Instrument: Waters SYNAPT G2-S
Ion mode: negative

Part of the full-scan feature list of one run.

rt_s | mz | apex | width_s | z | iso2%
684 | 444.302 | 3.6e2 | 6 | - | -
684 | 309.201 | 3.3e2 | 6 | - | -
684 | 254.907 | 2.9e2 | 18 | - | -
684 | 129.976 | 1.5e2 | 9 | - | -
685 | 100.926 | 8.1e2 | 18 | - | -
685 | 232.924 | 7.3e2 | 17 | - | -
685 | 201.905 | 3.7e2 | 22 | - | -
685 | 309.190 | 3.4e2 | 16 | - | -
685 | 491.340 | 2.6e2 | 26 | - | -
685 | 265.874 | 2.2e2 | 10 | - | -
685 | 305.217 | 2.2e2 | 6 | - | -
685 | 340.759 | 1.6e2 | 12 | - | -
685 | 505.355 | 1.5e2 | 13 | - | -
685 | 134.866 | 1.5e2 | 23 | - | -
686 | 571.347 | 6.2e2 | 19 | - | -
686 | 178.052 | 3.9e2 | 9 | - | -
686 | 349.243 | 3.8e2 | 19 | - | -
686 | 254.851 | 3.5e2 | 22 | - | -
686 | 313.239 | 3.1e2 | 11 | - | -
686 | 389.193 | 3.1e2 | 5 | - | -
686 | 256.236 | 3.0e2 | 19 | - | -
686 | 309.005 | 2.9e2 | 8 | - | -
686 | 301.217 | 2.2e2 | 13 | - | -
686 | 355.158 | 2.1e2 | 22 | - | -
686 | 911.684 | 2.0e2 | 13 | - | -
686 | 197.991 | 1.9e2 | 16 | - | -
687 | 154.947 | 6.3e2 | 19 | - | -
687 | 425.362 | 5.8e2 | 6 | - | -
687 | 192.911 | 4.1e2 | 64 | - | -
687 | 377.273 | 3.4e2 | 14 | - | -
687 | 312.176 | 2.9e2 | 14 | - | -
687 | 410.859 | 2.9e2 | 11 | - | -
687 | 405.304 | 2.2e2 | 9 | - | -
687 | 254.828 | 2.2e2 | 41 | - | -
687 | 759.617 | 2.0e2 | 11 | - | -
687 | 166.982 | 1.6e2 | 16 | - | -
687 | 911.669 | 1.5e2 | 17 | - | -
688 | 353.142 | 6.6e2 | 7 | 1 | -
688 | 391.283 | 4.5e2 | 3 | - | -
688 | 295.175 | 3.7e2 | 19 | - | -
688 | 457.177 | 2.5e2 | 7 | - | -
688 | 277.067 | 2.0e2 | 6 | - | -
688 | 409.262 | 1.9e2 | 10 | - | -
688 | 383.211 | 1.8e2 | 7 | - | -
688 | 461.122 | 1.8e2 | 16 | - | -
689 | 349.274 | 6.0e2 | 3 | - | -
689 | 910.680 | 2.0e2 | 17 | - | -
689 | 279.125 | 1.8e2 | 10 | - | -
689 | 667.511 | 1.7e2 | 24 | - | -
689 | 561.143 | 1.4e2 | 17 | - | -
689 | 215.860 | 1.4e2 | 10 | - | -
690 | 408.284 | 4.5e2 | 14 | - | -
690 | 873.694 | 3.1e2 | 7 | - | -
690 | 352.863 | 2.3e2 | 9 | - | -
690 | 367.211 | 2.1e2 | 17 | - | -
690 | 305.194 | 1.8e2 | 12 | - | -
690 | 146.983 | 1.7e2 | 21 | - | -
690 | 176.884 | 1.4e2 | 9 | - | -
690 | 311.257 | 1.4e2 | 10 | - | -
690 | 167.977 | 1.4e2 | 9 | - | -
691 | 159.939 | 6.2e2 | 13 | - | -
691 | 161.936 | 4.4e2 | 25 | - | -
691 | 235.101 | 4.4e2 | 23 | - | -
691 | 280.166 | 3.7e2 | 43 | - | -
691 | 391.246 | 3.4e2 | 4 | - | -
691 | 541.338 | 3.1e2 | 10 | - | -
691 | 299.223 | 2.7e2 | 7 | - | -
691 | 181.002 | 2.6e2 | 19 | - | -
691 | 405.300 | 2.2e2 | 17 | - | -
691 | 353.338 | 1.5e2 | 10 | - | -
692 | 717.425 | 4.6e2 | 6 | - | -
692 | 338.195 | 4.2e2 | 7 | - | -
692 | 487.137 | 4.0e2 | 6 | - | -
692 | 551.180 | 2.6e2 | 8 | - | -
692 | 221.085 | 2.5e2 | 34 | - | -
692 | 339.289 | 2.4e2 | 6 | - | -
692 | 305.213 | 2.0e2 | 8 | - | -
692 | 437.257 | 1.8e2 | 18 | - | -
694 | 325.311 | 6.1e2 | 6 | - | -
694 | 439.376 | 3.3e2 | 12 | - | -
694 | 909.673 | 2.2e2 | 28 | - | -
694 | 349.232 | 2.2e2 | 11 | - | -
694 | 263.877 | 2.2e2 | 20 | - | -
694 | 527.324 | 1.4e2 | 7 | - | -
694 | 316.780 | 1.3e2 | 13 | - | -
695 | 365.235 | 8.1e2 | 22 | - | -
695 | 415.321 | 6.5e2 | 10 | - | -
695 | 341.204 | 3.0e2 | 7 | - | -
695 | 912.675 | 2.1e2 | 11 | - | -
695 | 186.114 | 2.0e2 | 15 | - | -
695 | 367.227 | 1.5e2 | 10 | - | -
695 | 265.875 | 1.3e2 | 6 | - | -
696 | 585.360 | 7.5e2 | 6 | 1 | -
696 | 471.331 | 3.6e2 | 17 | - | -
696 | 502.320 | 2.6e2 | 7 | - | -
696 | 184.916 | 2.4e2 | 25 | - | -
697 | 443.300 | 6.6e2 | 6 | - | -
697 | 277.068 | 2.1e2 | 7 | - | -
697 | 465.317 | 2.0e2 | 11 | - | -
697 | 358.766 | 1.6e2 | 6 | - | -
698 | 285.243 | 5.0e2 | 7 | - | -
698 | 571.345 | 4.9e2 | 7 | - | -
698 | 322.214 | 3.7e2 | 5 | - | -
698 | 474.288 | 2.8e2 | 9 | - | -
698 | 593.326 | 2.7e2 | 7 | - | -
698 | 273.882 | 2.0e2 | 24 | - | -
698 | 323.150 | 1.7e2 | 11 | - | -
699 | 341.142 | 8.3e2 | 6 | - | -
699 | 178.050 | 4.6e2 | 16 | - | -
699 | 195.064 | 3.6e2 | 20 | - | -
699 | 269.248 | 2.8e2 | 10 | - | -
699 | 337.027 | 1.9e2 | 31 | - | -
699 | 379.752 | 1.9e2 | 13 | - | -
699 | 621.359 | 1.7e2 | 22 | - | -
699 | 337.234 | 1.6e2 | 15 | - | -
699 | 96.960 | 1.5e2 | 11 | - | -
699 | 383.318 | 1.4e2 | 7 | - | -
700 | 223.028 | 2.7e2 | 32 | - | -
700 | 555.353 | 1.8e2 | 10 | - | -
701 | 525.304 | 4.4e2 | 7 | - | -
701 | 381.233 | 4.4e2 | 8 | 1 | -
701 | 469.285 | 1.7e2 | 10 | - | -
701 | 93.035 | 1.7e2 | 16 | - | -
701 | 121.030 | 1.4e2 | 12 | - | -
702 | 585.361 | 7.9e2 | 5 | - | -
702 | 607.345 | 5.3e2 | 9 | - | -
702 | 281.247 | 1.9e2 | 28 | - | -
702 | 266.852 | 1.7e2 | 10 | - | -
703 | 367.246 | 4.7e2 | 5 | - | -
703 | 267.232 | 3.3e2 | 6 | - | -
703 | 339.760 | 3.2e2 | 14 | - | -
703 | 309.005 | 2.9e2 | 13 | - | -
703 | 384.935 | 1.5e2 | 9 | - | -
705 | 411.345 | 6.7e2 | 11 | - | -
705 | 180.973 | 3.1e2 | 18 | - | -
705 | 201.849 | 2.2e2 | 7 | - | -
705 | 157.012 | 2.2e2 | 12 | - | -
705 | 275.886 | 2.1e2 | 11 | - | -
705 | 805.577 | 1.8e2 | 10 | - | -
705 | 363.221 | 1.8e2 | 10 | - | -
705 | 452.922 | 1.7e2 | 18 | - | -
705 | 500.660 | 1.5e2 | 18 | - | -
705 | 341.269 | 1.4e2 | 6 | - | -
705 | 344.877 | 1.4e2 | 10 | - | -
706 | 248.960 | 5.7e2 | 18 | - | -
706 | 303.232 | 3.1e2 | 9 | - | -
706 | 167.032 | 2.5e2 | 10 | - | -
706 | 216.887 | 2.1e2 | 17 | - | -
706 | 400.830 | 2.1e2 | 14 | - | -
706 | 254.905 | 1.5e2 | 9 | - | -
706 | 162.934 | 1.5e2 | 8 | - | -
706 | 478.846 | 1.3e2 | 9 | - | -
706 | 330.915 | 1.3e2 | 9 | - | -
706 | 557.330 | 1.3e2 | 11 | - | -
707 | 242.176 | 8.3e2 | 5 | - | -
707 | 311.202 | 5.7e2 | 3 | - | -
707 | 491.339 | 3.7e2 | 8 | - | -
707 | 143.924 | 3.4e2 | 21 | - | -
707 | 332.842 | 3.1e2 | 15 | - | -
707 | 306.825 | 1.7e2 | 11 | - | -
707 | 236.842 | 1.6e2 | 4 | - | -
708 | 89.024 | 3.2e2 | 11 | - | -
708 | 228.941 | 2.3e2 | 5 | - | -
708 | 369.298 | 1.7e2 | 9 | - | -
708 | 215.860 | 1.6e2 | 9 | - | -
708 | 137.892 | 1.5e2 | 15 | - | -
708 | 237.108 | 1.3e2 | 7 | - | -
709 | 327.254 | 2.9e2 | 8 | - | -
709 | 227.202 | 2.1e2 | 9 | - | -
709 | 277.068 | 1.8e2 | 15 | - | -
709 | 174.950 | 1.6e2 | 16 | - | -
710 | 340.285 | 5.0e2 | 6 | - | -
710 | 186.113 | 2.9e2 | 11 | - | -
710 | 239.067 | 2.5e2 | 27 | - | -
710 | 341.160 | 1.7e2 | 5 | - | -
710 | 298.791 | 1.5e2 | 15 | - | -
711 | 118.933 | 6.2e2 | 18 | - | -
711 | 599.377 | 3.6e2 | 5 | - | -
711 | 365.239 | 2.3e2 | 12 | - | -
711 | 309.201 | 2.0e2 | 8 | - | -
711 | 176.885 | 1.7e2 | 9 | - | -
711 | 269.212 | 1.7e2 | 18 | - | -
712 | 264.856 | 3.2e2 | 20 | - | -
712 | 431.314 | 2.2e2 | 11 | - | -
712 | 172.957 | 2.2e2 | 26 | - | -
712 | 511.283 | 2.1e2 | 11 | - | -
712 | 271.230 | 2.0e2 | 11 | - | -
712 | 295.189 | 1.5e2 | 4 | - | -
712 | 614.397 | 1.5e2 | 27 | - | -
712 | 224.840 | 1.4e2 | 8 | - | -
713 | 485.347 | 7.8e2 | 5 | - | -
713 | 144.924 | 4.9e2 | 12 | - | -
713 | 909.681 | 3.4e2 | 25 | - | -
713 | 315.178 | 2.1e2 | 14 | - | -
714 | 316.948 | 3.9e2 | 19 | - | -
714 | 196.869 | 3.1e2 | 10 | - | -
714 | 635.375 | 2.8e2 | 9 | - | -
714 | 477.354 | 2.4e2 | 10 | - | -
714 | 467.410 | 1.9e2 | 20 | - | -
714 | 367.214 | 1.8e2 | 10 | - | -
714 | 269.247 | 1.5e2 | 10 | - | -
714 | 325.310 | 1.5e2 | 6 | - | -
716 | 613.395 | 5.0e2 | 11 | - | -
716 | 208.014 | 2.4e2 | 10 | - | -
716 | 251.097 | 1.4e2 | 5 | - | -
717 | 367.244 | 3.4e2 | 9 | - | -
717 | 439.271 | 2.2e2 | 7 | - | -
717 | 397.330 | 1.6e2 | 13 | - | -
717 | 144.046 | 1.3e2 | 8 | - | -
718 | 251.133 | 7.2e2 | 19 | - | -
718 | 395.150 | 7.1e2 | 9 | - | -
718 | 919.706 | 6.5e2 | 8 | 1 | -
718 | 143.926 | 5.7e2 | 4 | - | -
718 | 237.916 | 4.8e2 | 5 | - | -
718 | 409.259 | 4.6e2 | 6 | - | -
718 | 353.341 | 4.6e2 | 8 | - | -
718 | 669.428 | 3.8e2 | 5 | - | -
718 | 315.185 | 3.7e2 | 5 | - | -
718 | 173.082 | 3.4e2 | 27 | - | -
718 | 251.052 | 3.2e2 | 12 | - | -
718 | 158.941 | 2.6e2 | 29 | - | -
718 | 215.129 | 2.5e2 | 11 | - | -
718 | 911.678 | 2.3e2 | 11 | - | -
718 | 377.270 | 2.2e2 | 26 | - | -
718 | 483.299 | 2.0e2 | 14 | - | -
719 | 196.905 | 7.9e2 | 11 | - | -
719 | 340.210 | 7.8e2 | 3 | - | -
719 | 161.936 | 7.3e2 | 9 | - | -
719 | 178.051 | 6.1e2 | 10 | - | -
719 | 459.194 | 5.7e2 | 6 | - | -
719 | 208.072 | 3.6e2 | 7 | - | -
719 | 242.176 | 3.5e2 | 10 | - | -
719 | 874.699 | 3.4e2 | 8 | - | -
719 | 527.181 | 3.1e2 | 5 | - | -
719 | 125.097 | 2.8e2 | 9 | - | -
719 | 910.676 | 2.5e2 | 14 | - | -
719 | 337.031 | 2.4e2 | 14 | - | -
719 | 475.200 | 2.3e2 | 4 | - | -
719 | 178.904 | 2.1e2 | 18 | - | -
719 | 681.526 | 2.1e2 | 16 | - | -
719 | 177.895 | 2.0e2 | 7 | - | -
719 | 310.176 | 1.7e2 | 14 | - | -
719 | 185.082 | 1.7e2 | 12 | - | -
719 | 148.052 | 1.5e2 | 24 | - | -
720 | 341.003 | 7.8e2 | 43 | - | -
720 | 97.933 | 5.9e2 | 13 | - | -
720 | 134.007 | 2.1e2 | 30 | - | -
720 | 137.892 | 1.4e2 | 14 | - | -
721 | 567.349 | 1.4e2 | 7 | - | -
722 | 499.362 | 8.2e2 | 5 | 1 | -
722 | 421.165 | 2.8e2 | 3 | - | -
722 | 284.840 | 2.4e2 | 24 | - | -
722 | 627.407 | 1.9e2 | 15 | - | -
723 | 196.909 | 1.5e2 | 11 | - | -
723 | 111.082 | 1.4e2 | 9 | - | -
724 | 405.065 | 1.5e2 | 10 | - | -
724 | 128.928 | 1.5e2 | 39 | - | -
724 | 453.284 | 1.5e2 | 14 | - | -
725 | 482.289 | 3.0e2 | 4 | - | -
725 | 253.218 | 2.8e2 | 7 | - | -
725 | 296.794 | 2.8e2 | 36 | - | -
725 | 157.014 | 1.9e2 | 7 | - | -
727 | 97.934 | 6.7e2 | 5 | - | -
727 | 397.331 | 3.1e2 | 7 | - | -
727 | 172.957 | 1.8e2 | 17 | - | -
727 | 117.168 | 1.7e2 | 12 | - | -
728 | 461.362 | 8.1e2 | 3 | - | -
728 | 237.035 | 3.2e2 | 29 | - | -
728 | 224.840 | 2.0e2 | 6 | - | -
728 | 145.924 | 1.7e2 | 17 | - | -
729 | 327.254 | 8.1e2 | 4 | - | -
729 | 235.100 | 4.2e2 | 27 | - | -
729 | 381.177 | 1.9e2 | 7 | - | -
729 | 236.841 | 1.8e2 | 7 | - | -
729 | 223.095 | 1.4e2 | 18 | - | -
729 | 228.941 | 1.4e2 | 11 | - | -
730 | 303.200 | 6.6e2 | 15 | - | -
730 | 112.986 | 5.9e2 | 35 | - | -
730 | 276.170 | 1.8e2 | 17 | - | -
731 | 181.002 | 3.5e2 | 7 | - | -
731 | 102.957 | 2.3e2 | 7 | - | -
731 | 295.175 | 2.1e2 | 12 | - | -
731 | 439.379 | 1.8e2 | 4 | - | -
731 | 233.155 | 1.7e2 | 11 | - | -
731 | 263.876 | 1.6e2 | 13 | - | -
731 | 129.976 | 1.5e2 | 13 | - | -
732 | 873.700 | 8.4e2 | 4 | 1 | -
732 | 213.015 | 7.3e2 | 8 | - | -
732 | 321.210 | 6.9e2 | 31 | - | -
732 | 196.025 | 6.6e2 | 7 | - | -
732 | 134.007 | 5.7e2 | 4 | - | -
732 | 208.073 | 4.9e2 | 9 | - | -
732 | 369.336 | 4.8e2 | 6 | - | -
732 | 267.145 | 4.7e2 | 7 | - | -
732 | 232.925 | 4.2e2 | 6 | - | -
732 | 311.167 | 4.1e2 | 6 | - | -
732 | 173.082 | 3.8e2 | 11 | - | -
732 | 597.395 | 3.4e2 | 7 | - | -
732 | 340.201 | 3.3e2 | 11 | - | -
732 | 307.264 | 3.2e2 | 3 | - | -
732 | 323.189 | 3.2e2 | 14 | - | -
732 | 273.882 | 2.5e2 | 10 | - | -
732 | 805.620 | 2.1e2 | 7 | - | -
732 | 191.919 | 2.1e2 | 7 | - | -
732 | 238.931 | 2.0e2 | 19 | - | -
732 | 201.113 | 1.9e2 | 9 | - | -
732 | 383.187 | 1.8e2 | 15 | - | -
732 | 282.027 | 1.7e2 | 11 | - | -
732 | 208.015 | 1.7e2 | 5 | - | -
732 | 121.030 | 1.7e2 | 24 | - | -
732 | 237.111 | 1.6e2 | 27 | - | -
732 | 171.139 | 1.4e2 | 14 | - | -
733 | 369.173 | 6.9e2 | 5 | - | -
733 | 919.706 | 6.7e2 | 8 | 1 | 57
733 | 920.708 | 3.5e2 | 11 | - | -
733 | 381.232 | 3.4e2 | 14 | - | -
733 | 180.973 | 3.0e2 | 13 | - | -
733 | 315.180 | 2.9e2 | 14 | - | -
733 | 239.066 | 2.6e2 | 11 | - | -
733 | 171.103 | 2.2e2 | 14 | - | -
733 | 184.864 | 2.0e2 | 23 | - | -
733 | 145.932 | 1.8e2 | 6 | - | -
733 | 379.753 | 1.6e2 | 16 | - | -
733 | 174.002 | 1.5e2 | 12 | - | -
733 | 250.145 | 1.5e2 | 14 | - | -
734 | 196.985 | 4.6e2 | 4 | - | -
734 | 221.086 | 1.7e2 | 7 | - | -
735 | 149.995 | 3.6e2 | 25 | - | -
735 | 425.363 | 2.7e2 | 8 | - | -
735 | 207.069 | 2.2e2 | 13 | - | -
735 | 500.661 | 1.5e2 | 8 | - | -
736 | 308.198 | 2.5e2 | 31 | - | -
736 | 202.858 | 2.4e2 | 16 | - | -
736 | 275.886 | 1.9e2 | 28 | - | -
736 | 284.875 | 1.8e2 | 12 | - | -
736 | 291.875 | 1.7e2 | 13 | - | -
736 | 336.767 | 1.7e2 | 11 | - | -
736 | 138.909 | 1.5e2 | 9 | - | -
736 | 254.827 | 1.5e2 | 18 | - | -
736 | 384.934 | 1.3e2 | 14 | - | -
736 | 239.126 | 1.3e2 | 18 | - | -
738 | 215.860 | 2.4e2 | 4 | - | -
738 | 201.039 | 1.8e2 | 16 | - | -
738 | 130.945 | 1.7e2 | 7 | - | -
738 | 655.438 | 1.5e2 | 6 | - | -
739 | 248.960 | 5.2e2 | 29 | - | -
739 | 294.184 | 4.1e2 | 14 | - | -
739 | 157.012 | 2.9e2 | 6 | - | -
739 | 296.793 | 2.5e2 | 8 | - | -
739 | 132.900 | 2.2e2 | 19 | - | -
740 | 415.321 | 6.4e2 | 4 | - | -
740 | 223.028 | 3.0e2 | 27 | - | -
740 | 93.035 | 2.0e2 | 21 | - | -
740 | 307.822 | 1.9e2 | 5 | - | -
740 | 338.207 | 1.8e2 | 12 | - | -
741 | 337.235 | 4.9e2 | 6 | - | -
741 | 369.172 | 4.2e2 | 4 | - | -
741 | 277.066 | 2.4e2 | 17 | - | -
741 | 368.796 | 2.2e2 | 28 | - | -
742 | 410.859 | 2.7e2 | 37 | - | -
742 | 192.909 | 2.5e2 | 12 | - | -
742 | 365.233 | 1.6e2 | 8 | - | -
742 | 236.841 | 1.5e2 | 19 | - | -
742 | 124.053 | 1.4e2 | 8 | - | -
743 | 358.769 | 1.8e2 | 17 | - | -
743 | 157.086 | 1.3e2 | 11 | - | -
744 | 138.020 | 3.5e2 | 11 | - | -
744 | 144.045 | 1.5e2 | 21 | - | -
745 | 669.455 | 5.5e2 | 4 | - | -
745 | 128.011 | 1.9e2 | 11 | - | -
745 | 309.189 | 1.3e2 | 7 | - | -
746 | 340.201 | 2.1e2 | 10 | - | -
746 | 121.030 | 2.0e2 | 23 | - | -
746 | 146.983 | 1.5e2 | 13 | - | -
746 | 326.188 | 1.4e2 | 20 | - | -
746 | 343.213 | 1.4e2 | 17 | - | -
747 | 128.036 | 3.2e2 | 13 | - | -
748 | 248.973 | 2.5e2 | 11 | - | -
748 | 146.966 | 1.9e2 | 16 | - | -
748 | 481.423 | 1.8e2 | 18 | - | -
748 | 256.236 | 1.7e2 | 17 | - | -
748 | 383.191 | 1.5e2 | 12 | - | -
748 | 299.256 | 1.5e2 | 10 | - | -
750 | 206.897 | 5.7e2 | 33 | - | -
750 | 920.715 | 3.0e2 | 7 | - | -
750 | 355.284 | 1.7e2 | 6 | - | -
750 | 309.005 | 1.5e2 | 16 | - | -
750 | 310.176 | 1.4e2 | 12 | - | -
751 | 411.347 | 4.5e2 | 7 | - | -
751 | 874.708 | 1.6e2 | 10 | - | -
751 | 483.300 | 1.6e2 | 10 | - | -
751 | 351.043 | 1.4e2 | 11 | - | -
752 | 200.850 | 3.0e2 | 11 | - | -
752 | 919.713 | 2.6e2 | 12 | - | -
752 | 332.844 | 2.3e2 | 30 | - | -
752 | 208.014 | 1.6e2 | 15 | - | -
752 | 150.001 | 1.5e2 | 9 | - | -
753 | 101.925 | 3.2e2 | 5 | - | -
753 | 89.024 | 2.1e2 | 8 | - | -
753 | 161.913 | 1.7e2 | 8 | - | -
